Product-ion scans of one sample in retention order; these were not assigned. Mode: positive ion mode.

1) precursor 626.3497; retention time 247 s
productMz = [478.9918, 541.0076, 622.0306, 623.0308, 624.0320, 626.3467]
intensity = [50, 114, 52, 999, 299, 41]

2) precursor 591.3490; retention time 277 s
productMz = [105.0708, 117.0707, 233.1320, 278.1898, 279.1953]
intensity = [49, 39, 162, 999, 180]

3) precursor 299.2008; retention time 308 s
productMz = [84.9584, 168.0875, 173.0935, 185.1153, 212.1077, 213.1108, 268.0968, 269.1003, 286.1089]
intensity = [43, 36, 38, 39, 141, 62, 999, 218, 77]

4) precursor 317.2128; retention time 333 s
productMz = [212.1074, 213.1111, 268.0966, 269.1002, 270.1018, 287.1109]
intensity = [41, 73, 262, 999, 125, 54]

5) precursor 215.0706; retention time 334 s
productMz = [84.9969, 103.0066, 156.0808, 184.1121, 185.1154, 196.1112, 212.1078, 213.1108]
intensity = [45, 107, 43, 896, 123, 44, 999, 123]

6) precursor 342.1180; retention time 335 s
productMz = [95.0509, 184.1087, 212.1075, 213.1138, 268.0974, 269.1013, 280.0622, 281.0664, 286.1033, 287.1139, 298.0743, 299.0800, 314.0871, 316.0864, 317.0898, 319.0953, 328.1016, 333.1102, 334.0985, 335.0994, 342.1179]
intensity = [33, 47, 86, 33, 999, 156, 97, 42, 67, 38, 115, 36, 181, 209, 80, 59, 187, 77, 349, 113, 185]

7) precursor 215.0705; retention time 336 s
productMz = [82.9807, 84.9960, 97.9921, 103.0067, 121.0183, 131.0025, 156.0811, 182.0969, 184.1123, 185.1158, 196.1119, 197.1135, 212.1066, 213.1095]
intensity = [44, 32, 43, 75, 44, 36, 34, 38, 999, 151, 45, 32, 710, 99]

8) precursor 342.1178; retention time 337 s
productMz = [77.0054, 95.0177, 152.8919, 212.1098, 224.9491, 260.9557, 268.0975, 269.0992, 270.1009, 280.0678, 292.1071, 298.0727, 311.1991, 314.0891, 315.0862, 316.0836, 328.1014, 331.2119, 333.1196, 334.0995, 342.1202]
intensity = [91, 60, 47, 123, 47, 45, 999, 174, 74, 146, 49, 93, 57, 152, 53, 238, 210, 48, 46, 244, 116]

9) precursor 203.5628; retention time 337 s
productMz = [84.9603, 84.9973, 153.0238, 184.1119, 185.1186]
intensity = [58, 125, 57, 999, 133]

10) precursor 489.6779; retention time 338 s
productMz = [186.8268, 268.0954, 269.1008, 280.0736, 298.0734, 305.0804, 314.0906, 317.0962, 319.0947, 328.1027, 329.1060, 333.1131, 334.0950, 336.1228, 342.1171, 342.8872, 343.1207, 351.1237, 416.1011]
intensity = [46, 370, 76, 54, 77, 81, 269, 55, 89, 368, 135, 207, 148, 300, 999, 53, 171, 70, 56]

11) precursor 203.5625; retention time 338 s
productMz = [138.9658, 184.1130]
intensity = [103, 999]

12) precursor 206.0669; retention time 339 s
productMz = [117.0684, 131.0021, 155.1157, 165.1116, 184.1113, 185.1176]
intensity = [111, 113, 111, 168, 999, 109]

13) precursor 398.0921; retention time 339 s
productMz = [248.9340, 268.0930, 276.0920, 280.0652, 281.0628, 292.0903, 298.0760, 299.0791, 310.0755, 316.0877, 317.0875, 325.0588, 328.0838, 331.2205, 334.0982, 335.1005, 336.1183, 342.0712, 346.0948, 370.0567, 371.0623, 378.0856, 379.3197, 380.3131, 388.0689, 398.0902]
intensity = [33, 43, 36, 340, 37, 43, 430, 69, 35, 467, 115, 36, 98, 38, 999, 164, 158, 33, 68, 154, 49, 72, 73, 37, 104, 408]

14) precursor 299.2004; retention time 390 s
productMz = [102.1274, 147.1148, 158.9332, 180.9269, 186.2227, 187.2223]
intensity = [204, 133, 139, 118, 999, 123]

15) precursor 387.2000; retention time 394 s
productMz = [123.0783, 175.0326, 185.1548, 294.8979, 297.1672, 298.1699, 312.9113, 327.1769, 328.1789, 357.1913, 385.2326, 387.1992]
intensity = [52, 47, 198, 76, 845, 169, 105, 582, 114, 262, 68, 999]

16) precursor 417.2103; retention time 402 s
productMz = [155.1426, 185.0421, 185.1526, 215.0527, 245.0634, 327.1779, 328.1808, 357.1890, 387.1976, 388.2032, 417.2095]
intensity = [32, 45, 127, 87, 101, 999, 139, 184, 375, 64, 911]

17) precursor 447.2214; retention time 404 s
productMz = [83.0855, 103.0370, 123.1155, 155.0307, 155.1442, 185.0402, 185.1536, 215.0519, 245.0630, 275.0728, 327.1786, 328.1801, 357.1893, 358.1930, 387.1967, 388.2002, 417.2097, 418.2130, 437.1851, 447.2192]
intensity = [23, 22, 25, 24, 36, 43, 164, 112, 79, 98, 545, 110, 110, 33, 221, 34, 357, 77, 17, 999]

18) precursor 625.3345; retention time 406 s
productMz = [393.9711, 475.9929, 477.9909, 540.0057, 558.0195, 622.0283, 623.0315, 625.3351]
intensity = [33, 30, 49, 116, 42, 999, 254, 99]

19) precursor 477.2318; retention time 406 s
productMz = [82.9463, 103.0406, 155.1442, 168.9862, 185.0449, 185.1547, 203.0533, 215.0523, 245.0640, 275.0721, 305.0846, 327.1774, 328.1784, 357.1867, 387.1974, 388.2062, 411.0109, 417.2072, 418.2174, 447.2203, 448.2262, 449.2256, 475.3220, 477.2299]
intensity = [22, 37, 31, 20, 26, 50, 25, 125, 137, 95, 71, 478, 73, 107, 127, 33, 20, 283, 35, 328, 121, 36, 349, 999]

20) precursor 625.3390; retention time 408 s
productMz = [477.9915, 540.0056, 558.0182, 622.0286, 623.0313]
intensity = [49, 112, 33, 999, 246]

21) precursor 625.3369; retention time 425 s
productMz = [393.9711, 475.9943, 477.9899, 540.0059, 558.0186, 622.0288, 623.0310, 625.3343]
intensity = [35, 34, 49, 134, 42, 999, 272, 45]

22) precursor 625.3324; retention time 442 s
productMz = [477.9898, 540.0048, 558.0161, 622.0287, 623.0316]
intensity = [42, 104, 38, 999, 258]

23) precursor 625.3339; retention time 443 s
productMz = [477.9892, 540.0059, 558.0195, 622.0289, 623.0316, 625.3269]
intensity = [39, 119, 50, 999, 272, 31]

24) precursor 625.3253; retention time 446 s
productMz = [475.9930, 477.9894, 540.0062, 558.0177, 622.0283, 623.0325, 625.3270]
intensity = [35, 54, 131, 40, 999, 262, 153]

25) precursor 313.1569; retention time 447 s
productMz = [100.9902, 105.0709, 119.0027, 133.0645, 145.0169, 147.0796, 161.0623, 161.0961, 162.0978, 163.0274, 163.0745, 177.1275, 178.1311, 181.0367, 189.0435, 204.0906, 207.0528, 225.0642, 285.1415, 293.1048, 311.1138]
intensity = [39, 38, 53, 49, 137, 32, 43, 398, 34, 166, 68, 999, 109, 79, 299, 51, 389, 63, 30, 31, 71]

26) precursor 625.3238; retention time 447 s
productMz = [477.9898, 540.0048, 541.0098, 558.0196, 622.0289, 623.0309, 625.3300]
intensity = [42, 106, 33, 37, 999, 279, 53]

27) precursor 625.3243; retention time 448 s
productMz = [393.9692, 477.9899, 540.0058, 541.0059, 558.0153, 622.0284, 623.0310, 625.3260]
intensity = [40, 55, 129, 31, 43, 999, 274, 48]

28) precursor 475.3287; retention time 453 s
productMz = [251.0469, 307.1119, 363.1741, 387.1940, 473.3420, 475.3258]
intensity = [54, 66, 88, 62, 66, 999]

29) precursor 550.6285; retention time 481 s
productMz = [550.6281]
intensity = [999]

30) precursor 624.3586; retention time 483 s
productMz = [477.9890, 540.0060, 558.0172, 622.0291]
intensity = [36, 124, 33, 999]

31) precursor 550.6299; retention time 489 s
productMz = [548.6049, 550.6287]
intensity = [42, 999]

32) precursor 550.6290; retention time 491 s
productMz = [550.4957, 550.6290]
intensity = [40, 999]

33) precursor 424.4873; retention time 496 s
productMz = [228.2669, 330.3000, 422.4644, 424.4872]
intensity = [60, 46, 52, 999]

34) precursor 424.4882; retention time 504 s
productMz = [80.9502, 166.1226, 242.2834, 313.2048, 331.2145, 350.2695, 380.3871, 424.4875]
intensity = [67, 63, 107, 169, 225, 57, 77, 999]

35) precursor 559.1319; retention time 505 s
productMz = [223.0637, 225.0579, 284.2956, 301.2211, 357.0668, 538.5248, 557.3746, 559.1296]
intensity = [18, 23, 24, 15, 15, 14, 18, 999]

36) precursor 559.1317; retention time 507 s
productMz = [80.9489, 184.8890, 210.1493, 223.0620, 266.2841, 270.2796, 285.3010, 311.2947, 312.2958, 357.0706, 358.0641, 557.3069, 559.1301]
intensity = [43, 27, 30, 31, 29, 39, 27, 31, 37, 27, 30, 33, 999]

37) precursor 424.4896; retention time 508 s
productMz = [123.1140, 137.0560, 184.8898, 185.8885, 242.2861, 273.0788, 298.8011, 424.4885]
intensity = [35, 47, 90, 35, 60, 37, 35, 999]

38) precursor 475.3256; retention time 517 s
productMz = [80.9471, 171.0157, 184.8898, 327.1789, 359.2550, 448.2254, 473.3426, 475.3250]
intensity = [33, 42, 35, 45, 28, 51, 79, 999]

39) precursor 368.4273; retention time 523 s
productMz = [101.0595, 184.8924, 324.3254, 325.3271, 368.4267]
intensity = [48, 74, 706, 108, 999]

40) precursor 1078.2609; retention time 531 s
productMz = [281.0531, 299.0659, 355.0692, 356.0733, 362.0251, 371.0988, 1006.6860, 1078.2611]
intensity = [45, 50, 97, 87, 72, 53, 47, 999]

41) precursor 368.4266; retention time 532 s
productMz = [268.2650, 285.0105, 311.2044, 324.3264, 325.3307, 368.4248]
intensity = [83, 61, 51, 721, 157, 999]

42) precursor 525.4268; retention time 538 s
productMz = [121.0135, 137.0090, 153.0014, 240.9457, 271.1282, 273.1270, 283.2598, 439.3174, 494.2748, 507.4137, 508.4181, 509.4033, 510.3978, 522.5626, 522.5916, 523.2878, 523.5664, 525.4227]
intensity = [38, 47, 51, 34, 88, 65, 103, 62, 36, 821, 330, 190, 85, 541, 433, 41, 219, 999]

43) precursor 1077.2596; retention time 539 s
productMz = [225.0416, 299.0597, 301.0547, 341.0173, 355.0708, 356.0672, 357.0707, 359.0274, 361.0186, 371.1009, 372.1124, 373.1049, 374.0966, 430.0914, 431.0860, 446.1199, 447.1168, 1077.2605]
intensity = [25, 74, 35, 27, 65, 52, 47, 38, 24, 59, 29, 28, 24, 38, 43, 39, 48, 999]

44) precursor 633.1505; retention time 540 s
productMz = [223.0628, 281.0542, 283.0464, 285.0158, 287.0063, 299.0628, 300.0587, 301.0627, 355.0687, 356.0618, 357.0692, 358.0706, 373.0994, 633.1482]
intensity = [24, 10, 9, 10, 20, 18, 14, 20, 33, 14, 39, 17, 11, 999]

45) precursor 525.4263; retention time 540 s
productMz = [184.8924, 271.1318, 272.1284, 283.2632, 439.3178, 440.3237, 507.4156, 508.4184, 509.3909, 510.4060, 522.5623, 523.2658, 523.5660, 525.4250]
intensity = [51, 133, 46, 135, 100, 76, 909, 356, 167, 74, 728, 49, 325, 999]

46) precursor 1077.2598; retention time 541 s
productMz = [149.0417, 223.0644, 239.0886, 299.0636, 355.0674, 356.0698, 357.0681, 371.0996, 372.0997, 373.1028, 429.0879, 430.0864, 431.0806, 445.1201, 503.1005, 1077.2622]
intensity = [27, 54, 42, 51, 114, 61, 110, 71, 93, 28, 49, 39, 56, 35, 35, 999]

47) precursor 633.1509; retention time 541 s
productMz = [151.0389, 223.0636, 227.0387, 299.0689, 300.0589, 355.0691, 356.0757, 357.0672, 359.0245, 373.0980, 631.3783, 631.4435, 633.1486]
intensity = [14, 23, 20, 17, 22, 18, 15, 82, 15, 21, 26, 15, 999]

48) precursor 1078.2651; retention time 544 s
productMz = [344.0203, 355.0748, 356.0643, 357.0653, 358.0729, 360.0264, 361.0226, 371.1079, 373.0955, 429.0865, 430.0939, 1078.2609]
intensity = [24, 80, 35, 57, 27, 25, 29, 53, 34, 44, 24, 999]

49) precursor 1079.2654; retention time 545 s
productMz = [355.0690, 357.0647, 361.0318, 1077.2616, 1079.2629]
intensity = [50, 46, 34, 979, 999]

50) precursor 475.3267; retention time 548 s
productMz = [171.0118, 184.8889, 185.1539, 251.0502, 327.1697, 357.1799, 417.2238, 447.2155, 472.2546, 473.3405, 473.3926, 475.3241]
intensity = [61, 114, 34, 42, 39, 36, 36, 72, 50, 82, 93, 999]

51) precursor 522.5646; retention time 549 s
productMz = [155.0199, 164.0823, 184.8870, 271.1296, 295.1142, 439.3194, 507.4170, 508.4126, 509.3983, 510.3949, 522.5591]
intensity = [53, 37, 54, 161, 52, 57, 691, 188, 116, 41, 999]

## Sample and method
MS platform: maXis
Preparation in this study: Samples extracted in 1:1 methanol/water with sulfamethazine, homogenized, dried and resuspended with sulfadimethoxine; C18 reversed-phase UHPLC-MS/MS on a Q-Exactive.
Run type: pooled QC
Keywords: mouse, enteric nervous system
